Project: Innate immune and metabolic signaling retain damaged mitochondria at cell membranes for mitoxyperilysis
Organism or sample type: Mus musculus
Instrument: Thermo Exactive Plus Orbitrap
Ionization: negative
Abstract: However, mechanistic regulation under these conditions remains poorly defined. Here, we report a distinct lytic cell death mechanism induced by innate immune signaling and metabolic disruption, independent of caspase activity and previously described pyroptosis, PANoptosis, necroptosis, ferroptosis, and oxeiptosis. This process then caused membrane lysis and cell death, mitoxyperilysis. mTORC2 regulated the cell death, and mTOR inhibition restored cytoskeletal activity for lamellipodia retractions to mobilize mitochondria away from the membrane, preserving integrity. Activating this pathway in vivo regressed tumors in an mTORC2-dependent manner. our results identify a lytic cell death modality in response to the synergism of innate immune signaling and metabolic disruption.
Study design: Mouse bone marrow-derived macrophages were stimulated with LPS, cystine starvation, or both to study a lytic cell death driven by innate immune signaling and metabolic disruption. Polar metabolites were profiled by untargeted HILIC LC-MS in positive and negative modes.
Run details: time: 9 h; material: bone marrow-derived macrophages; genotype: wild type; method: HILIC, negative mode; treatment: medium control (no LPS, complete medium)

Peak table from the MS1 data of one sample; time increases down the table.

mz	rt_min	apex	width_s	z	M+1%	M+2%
233.9757	37.05	4.3e4	697	-	-	-
99.0087	37.09	8.6e4	430	-	-	-
115.0036	37.21	4.8e4	48	-	-	-
204.9439	37.21	3.0e4	533	-	-	-
88.9879	37.63	6.5e5	1066	-	-	-
103.0037	37.63	2.3e5	1097	-	-	-
103.9989	37.63	1.6e5	885	-	-	-
149.0091	37.63	7.8e4	589	-	-	-
118.0227	37.63	4.4e4	649	-	-	-
118.9985	37.63	4.1e4	566	-	-	-
76.0118	37.93	2.1e5	1008	-	-	-
162.8392	37.97	2.9e5	25	-	-	-
230.9798	37.97	1.6e5	672	-	-	-
164.8361	37.97	7.0e4	25	-	-	-
244.8974	37.97	2.8e4	511	-	-	-
315.8331	37.97	2.6e4	33	-	-	-
160.8421	38.01	3.0e5	28	-	-	-
188.9855	38.05	3.9e4	687	-	-	-
115.0036	38.56	5.7e4	58	-	-	-
76.9697	38.81	3.1e4	113	-	-	-
131.0713	39.35	3.3e4	1186	-	-	-
129.0558	39.40	3.4e5	1304	1	5	-
115.0036	39.65	4.6e4	23	-	-	-
304.9087	39.69	1.2e5	646	-	-	-
101.0244	39.77	2.3e5	1252	-	-	-
115.0036	39.98	4.3e4	25	-	-	-
226.9315	40.11	7.0e4	669	-	-	-
134.8650	40.15	1.2e5	68	-	-	-
266.9465	40.23	2.9e4	523	-	-	-
115.0036	40.40	6.0e4	30	-	-	-
269.9416	40.40	2.9e4	506	-	-	-
286.8980	40.70	2.7e4	541	-	-	-
208.9209	40.74	6.9e4	667	-	-	-
174.9698	40.74	3.3e4	689	-	-	-
115.0036	40.86	4.6e4	13	-	-	-
188.9491	40.99	9.2e4	657	-	-	-
268.9420	41.20	5.4e5	692	-	-	-
218.9596	41.20	3.5e4	596	-	-	-
233.9786	41.33	1.6e5	754	-	-	-
287.9940	41.33	3.2e4	403	-	-	-
77.0127	41.37	5.0e4	785	-	-	-
115.0036	41.37	4.8e4	28	-	-	-
208.9309	41.37	3.0e4	448	-	-	-
249.9779	41.45	2.7e5	807	-	-	-
288.8985	41.45	2.8e4	415	-	-	-
60.9926	41.66	3.0e4	113	-	-	-
105.0193	41.70	7.5e4	304	-	-	-
132.9962	41.70	3.5e4	86	-	-	-
207.9675	41.75	9.5e4	729	-	-	-
117.0557	41.75	5.7e4	1106	-	-	-
189.9569	41.75	5.6e4	636	-	-	-
267.9340	41.75	3.4e4	159	-	-	-
435.8556	41.75	3.1e4	420	-	-	-
236.1054	41.83	7.6e5	7	1	10	-
251.0957	41.83	4.6e5	7	-	-	-
309.1706	41.83	3.7e5	7	-	-	-
90.0195	41.83	3.5e5	40	-	-	-
88.0039	41.83	2.3e5	50	-	-	-
327.1812	41.83	7.6e4	10	-	-	-
103.0149	41.83	4.9e4	50	-	-	-
239.1286	41.83	4.1e4	15	-	-	-
155.1078	41.83	4.0e4	58	-	-	-
173.1183	41.83	3.0e4	140	-	-	-
157.1235	41.87	8.3e5	12	1	6	-
74.0244	41.87	5.8e5	20	-	-	-
221.1546	41.87	4.5e5	10	-	-	-
96.0091	41.87	3.6e5	35	-	-	-
84.0089	41.87	3.2e5	15	-	-	-
87.0086	41.87	2.7e5	1167	-	-	-
102.0197	41.87	2.3e5	15	-	-	-
116.0354	41.87	2.2e5	23	-	-	-
100.0040	41.87	1.9e5	17	-	-	-
220.1466	41.87	1.4e5	10	-	-	-
329.2333	41.87	9.1e4	10	-	-	-
91.0035	41.87	7.9e4	1023	-	-	-
213.1496	41.87	7.7e4	22	-	-	-
69.0090	41.87	7.6e4	15	-	-	-
215.1651	41.87	7.3e4	10	-	-	-
291.1600	41.87	5.2e4	15	-	-	-
174.9547	41.87	4.4e4	857	-	-	-
83.0011	41.87	3.9e4	12	-	-	-
87.0198	41.87	3.7e4	22	-	-	-
115.0150	41.87	3.3e4	15	-	-	-
131.0461	41.87	3.0e4	12	-	-	-
144.0302	41.87	2.8e4	20	-	-	-
142.0258	41.87	2.7e4	12	-	-	-
86.0246	41.91	6.1e5	17	-	-	-
113.0357	41.91	4.7e5	12	-	-	-
111.0200	41.91	3.0e5	15	-	-	-
92.0254	41.91	2.9e5	15	-	-	-
95.0251	41.91	2.9e5	12	-	-	-
185.1547	41.91	2.5e5	12	-	-	-
107.0251	41.91	2.2e5	15	-	-	-
125.0357	41.91	2.1e5	12	-	-	-
99.0200	41.91	1.9e5	15	-	-	-
65.9981	41.91	1.8e5	15	-	-	-
65.0141	41.91	1.8e5	12	-	-	-
363.2211	41.91	1.4e5	12	1	19	-
122.0360	41.91	1.4e5	15	-	-	-
72.0087	41.91	1.3e5	20	-	-	-
108.0204	41.91	8.8e4	17	-	-	-
227.1653	41.91	8.5e4	15	-	-	-
137.0356	41.91	8.4e4	15	-	-	-
129.0306	41.91	7.2e4	15	-	-	-
141.0305	41.91	6.6e4	15	-	-	-
123.0201	41.91	6.2e4	12	-	-	-
152.0466	41.91	6.2e4	15	-	-	-
155.0461	41.91	5.9e4	12	-	-	-
229.1808	41.91	5.7e4	10	-	-	-
138.0309	41.91	5.0e4	12	-	-	-
174.9469	41.91	4.4e4	40	-	-	-
112.0404	41.91	4.1e4	27	-	-	-
287.2225	41.91	3.8e4	12	-	-	-
127.0148	41.91	3.5e4	15	-	-	-
126.0197	41.91	3.5e4	20	-	-	-
183.1390	41.91	3.2e4	22	-	-	-
117.0305	41.91	3.1e4	12	-	-	-
169.1234	41.91	3.1e4	27	-	-	-
143.0462	41.91	2.9e4	12	-	-	-
97.0044	41.91	2.9e4	12	-	-	-
150.0310	41.91	2.8e4	15	-	-	-
257.1756	41.91	2.8e4	32	-	-	-
126.0310	41.91	2.8e4	15	-	-	-
169.0619	41.91	2.7e4	15	-	-	-
269.2120	41.95	3.8e5	12	1	13	-
97.0407	41.95	2.9e5	15	-	-	-
82.0296	41.95	2.3e5	15	-	-	-
313.2383	41.95	1.7e5	12	1	23	-
136.0516	41.95	1.2e5	15	-	-	-
315.2541	41.95	1.1e5	7	-	-	-
243.1963	41.95	1.1e5	10	-	-	-
241.1808	41.95	1.1e5	12	-	-	-
134.0360	41.95	7.7e4	17	-	-	-
255.1965	41.95	7.6e4	12	-	-	-
127.0514	41.95	7.1e4	15	-	-	-
121.0407	41.95	6.9e4	15	-	-	-
140.0466	41.95	6.7e4	15	-	-	-
311.2227	41.95	6.0e4	10	-	-	-
277.1441	41.95	6.0e4	10	-	-	-
285.2069	41.95	5.8e4	17	-	-	-
115.0513	41.95	5.6e4	17	-	-	-
101.0356	41.95	5.4e4	17	-	-	-
248.0798	41.95	4.0e4	10	-	-	-
197.1547	41.95	3.8e4	10	-	-	-
164.0465	41.95	3.7e4	15	-	-	-
119.0251	41.95	3.5e4	15	-	-	-
73.0166	41.95	3.5e4	12	-	-	-
283.1912	41.95	3.4e4	15	-	-	-
100.0404	41.95	3.2e4	22	-	-	-
327.2177	41.95	3.0e4	10	-	-	-
109.0408	42.00	6.6e5	17	1	3	-
265.1477	42.00	5.5e5	10	-	-	-
213.1861	42.00	4.5e5	10	-	-	-
91.0301	42.00	3.1e5	15	-	-	-
271.2277	42.00	3.1e5	10	-	-	-
295.2278	42.00	9.8e4	12	-	-	-
148.0517	42.00	7.8e4	15	-	-	-
110.0360	42.00	7.3e4	17	-	-	-
283.2277	42.00	6.1e4	10	-	-	-
139.0513	42.00	4.9e4	17	-	-	-
105.0458	42.00	4.1e4	15	-	-	-
166.0623	42.00	3.6e4	15	-	-	-
81.0456	42.00	3.3e4	12	-	-	-
98.0359	42.00	2.9e4	15	-	-	-
94.0298	42.00	2.8e4	22	-	-	-
325.1844	42.04	8.5e5	10	1	17	-
106.0411	42.04	6.7e5	15	-	-	-
339.2000	42.04	6.0e5	10	-	-	-
311.1687	42.04	4.9e5	7	-	-	-
297.2435	42.04	4.8e5	12	1	15	-
253.2173	42.04	2.1e5	10	-	-	-
299.2591	42.04	1.8e5	10	-	-	-
125.8993	42.04	1.7e5	12	-	-	-
377.2368	42.04	1.7e5	7	-	-	-
114.9363	42.04	1.4e5	15	-	-	-
239.0596	42.04	1.3e5	7	-	-	-
151.0401	42.04	1.3e5	15	-	-	-
223.0283	42.04	8.5e4	7	-	-	-
116.9346	42.04	8.0e4	20	-	-	-
267.2326	42.04	7.7e4	10	-	-	-
250.1447	42.04	6.8e4	12	-	-	-
124.0516	42.04	5.7e4	17	-	-	-
130.0411	42.04	5.5e4	15	-	-	-
279.2328	42.04	4.9e4	10	-	-	-
136.0166	42.04	4.7e4	12	-	-	-
132.0567	42.04	4.6e4	17	-	-	-
123.0565	42.04	4.5e4	15	-	-	-
156.9986	42.04	3.1e4	158	-	-	-
150.0672	42.04	3.1e4	17	-	-	-
369.3010	42.04	3.0e4	12	-	-	-
239.9699	42.04	3.0e4	10	-	-	-
327.2541	42.04	2.9e4	17	-	-	-
311.9745	42.04	2.8e4	25	-	-	-
138.0673	42.04	2.7e4	15	-	-	-
166.9838	42.08	9.3e5	72	-	-	-
416.0222	42.08	9.0e5	7	-	-	-
281.2485	42.08	4.7e5	10	1	17	-
269.2484	42.08	3.2e5	12	1	16	-
352.2130	42.08	2.2e5	10	-	-	-
221.1547	42.08	1.7e5	12	-	-	-
235.1212	42.08	1.6e5	7	-	-	-
196.9843	42.08	1.1e5	10	-	-	-
351.2209	42.08	9.6e4	12	-	-	-
341.2698	42.08	9.3e4	10	-	-	-
473.2824	42.08	8.9e4	10	-	-	-
208.0979	42.08	6.4e4	10	-	-	-
173.9574	42.08	6.2e4	717	-	-	-
297.2797	42.08	6.0e4	17	-	-	-
295.2640	42.08	5.5e4	10	-	-	-
165.0409	42.08	3.8e4	10	-	-	-
120.0567	42.08	3.6e4	15	-	-	-
306.0764	42.08	3.1e4	70	-	-	-
182.0572	42.08	3.0e4	17	-	-	-
353.3061	42.08	2.9e4	15	-	-	-
167.9833	42.12	7.6e4	62	-	-	-
428.8735	42.12	5.4e4	10	-	-	-
388.2704	42.12	4.3e4	10	-	-	-
209.1547	42.12	4.1e4	10	-	-	-
430.8709	42.12	3.8e4	10	-	-	-
165.0557	42.12	3.0e4	20	-	-	-
151.0878	42.12	2.7e4	10	-	-	-
233.1547	42.16	4.1e5	13	1	13	-
274.1811	42.16	3.9e5	10	1	16	-
233.0277	42.16	1.4e5	13	-	-	-
154.0622	42.16	4.8e4	22	-	-	-
457.2466	42.16	3.7e4	25	2	47	-
197.9939	42.16	2.9e4	60	-	-	-
213.0556	42.16	2.9e4	10	-	-	-
212.0751	42.16	2.7e4	10	-	-	-
125.9000	42.20	8.8e5	17	-	-	-
215.0515	42.20	2.3e5	13	1	11	-
227.0048	42.20	1.3e5	65	-	-	-
206.1550	42.20	8.7e4	10	-	-	-
144.0455	42.20	5.4e4	18	-	-	-
240.8707	42.20	5.3e4	70	-	-	-
156.8949	42.20	3.6e4	80	-	-	-
164.8954	42.20	2.8e4	97	-	-	-
172.9580	42.25	8.5e5	847	-	-	-
482.2542	42.25	1.3e5	28	2	50	-
205.1597	42.25	9.1e4	15	1	15	-
470.2544	42.25	8.5e4	28	2	44	-
483.2629	42.25	6.8e4	23	2	42	-
168.9806	42.25	4.8e4	65	-	-	-
471.2625	42.25	4.3e4	25	2	46	-
169.0660	42.25	4.1e4	8	-	-	-
238.8699	42.25	3.8e4	65	-	-	-
311.2953	42.25	3.4e4	38	-	-	-
222.9679	42.25	3.4e4	48	-	-	-
196.9944	42.29	3.5e5	62	-	-	-
154.9475	42.29	3.3e5	62	-	-	-
307.0775	42.29	8.1e4	18	1	25	-
289.0869	42.29	7.3e4	20	1	16	-
221.0306	42.29	6.5e4	87	-	-	-
162.8934	42.29	5.8e4	72	-	-	-
210.9316	42.29	5.1e4	53	-	-	-
258.0517	42.29	4.6e4	10	-	-	-
159.8939	42.29	3.8e4	80	-	-	-
346.0558	42.29	3.5e4	70	-	-	-
367.2440	42.29	3.3e4	20	-	-	-
391.2887	42.33	6.6e5	23	1	19	3
208.9346	42.33	1.1e5	53	-	-	-
220.9709	42.33	9.3e4	47	-	-	-
150.0020	42.33	4.1e4	15	-	-	-
237.8710	42.33	3.9e4	57	-	-	-
292.8912	42.33	3.8e4	67	-	-	-
232.9246	42.41	9.1e4	87	-	-	-
234.8720	42.41	3.3e4	65	-	-	-
441.2628	42.45	4.9e4	23	1	26	37
160.8927	42.45	3.8e4	85	-	-	-
465.3072	42.50	3.9e5	25	1	22	6
468.2816	42.50	4.3e4	20	-	-	-
829.9758	42.50	2.9e4	25	2	100	-
95.9801	42.54	3.5e4	97	-	-	-
76.9697	42.58	1.3e5	97	-	-	-
799.9659	42.58	3.0e4	32	-	-	-
760.5174	42.66	3.0e4	120	-	-	-
843.9935	42.70	1.2e5	40	2	90	-
789.5517	42.70	4.3e4	108	-	-	-
94.9806	42.75	8.4e5	122	-	-	-
813.9810	42.75	1.1e5	47	2	95	-
236.1767	42.75	5.3e4	12	-	-	-
256.9609	42.79	5.6e4	110	-	-	-
208.1454	42.79	3.0e4	22	-	-	-
163.8396	42.91	7.3e4	100	-	-	-
158.8468	43.04	2.7e5	75	-	-	-
161.8425	43.04	9.7e4	97	-	-	-
193.1710	43.04	4.0e4	12	-	-	-
179.1553	43.12	3.0e4	17	-	-	-
710.3168	43.16	4.2e4	37	-	-	-
788.5483	43.29	8.6e4	118	-	-	-
143.8652	43.37	8.2e5	70	-	-	-
191.8552	43.37	2.5e5	62	-	-	-
139.8728	43.37	6.1e4	65	-	-	-
297.8226	43.37	2.8e4	47	-	-	-
188.8614	43.41	6.8e4	70	-	-	-
170.8842	43.41	4.6e4	42	-	-	-
190.8585	43.41	3.5e4	57	-	-	-
216.8771	43.45	1.4e5	42	-	-	-
145.8623	43.45	9.6e4	55	-	-	-
738.3477	43.45	6.9e4	42	1	34	-
241.8988	43.45	3.6e4	37	-	-	-
168.8871	43.49	1.5e5	45	-	-	-
186.8977	43.49	3.4e4	55	-	-	-
214.8801	43.54	5.4e5	42	-	-	-
185.8657	43.54	1.4e5	65	-	-	-
122.8942	43.54	5.4e4	40	-	-	-
315.8332	43.54	3.0e4	60	-	-	-
261.8921	43.62	5.8e4	58	-	-	-
243.8993	43.66	7.6e5	55	-	-	-
245.8946	43.66	2.6e5	45	-	-	-
216.8803	43.66	1.7e5	63	-	-	-
766.3808	43.66	7.7e4	53	-	-	-
218.8758	43.66	4.6e4	45	-	-	-
263.8892	43.66	4.3e4	55	-	-	-
186.8641	43.66	3.1e4	83	-	-	-
220.8728	43.66	2.7e4	60	-	-	-
208.9310	43.74	3.7e4	98	-	-	-
247.8922	43.74	3.0e4	55	-	-	-
191.8585	43.79	4.9e4	75	-	-	-
218.8774	43.79	3.6e4	63	-	-	-
767.3841	43.79	3.3e4	45	-	-	-
193.8538	43.79	2.8e4	70	-	-	-
297.8689	43.79	2.7e4	55	-	-	-
259.8159	43.91	1.2e5	58	-	-	-
299.8659	43.91	2.7e4	55	-	-	-
219.8453	43.95	6.5e4	58	-	-	-
189.8611	44.04	7.0e4	58	-	-	-
164.8393	44.04	6.4e4	80	-	-	-
255.8220	44.08	4.6e5	58	-	-	-
257.8191	44.08	4.5e5	55	-	-	-
221.8423	44.08	3.5e4	63	-	-	-
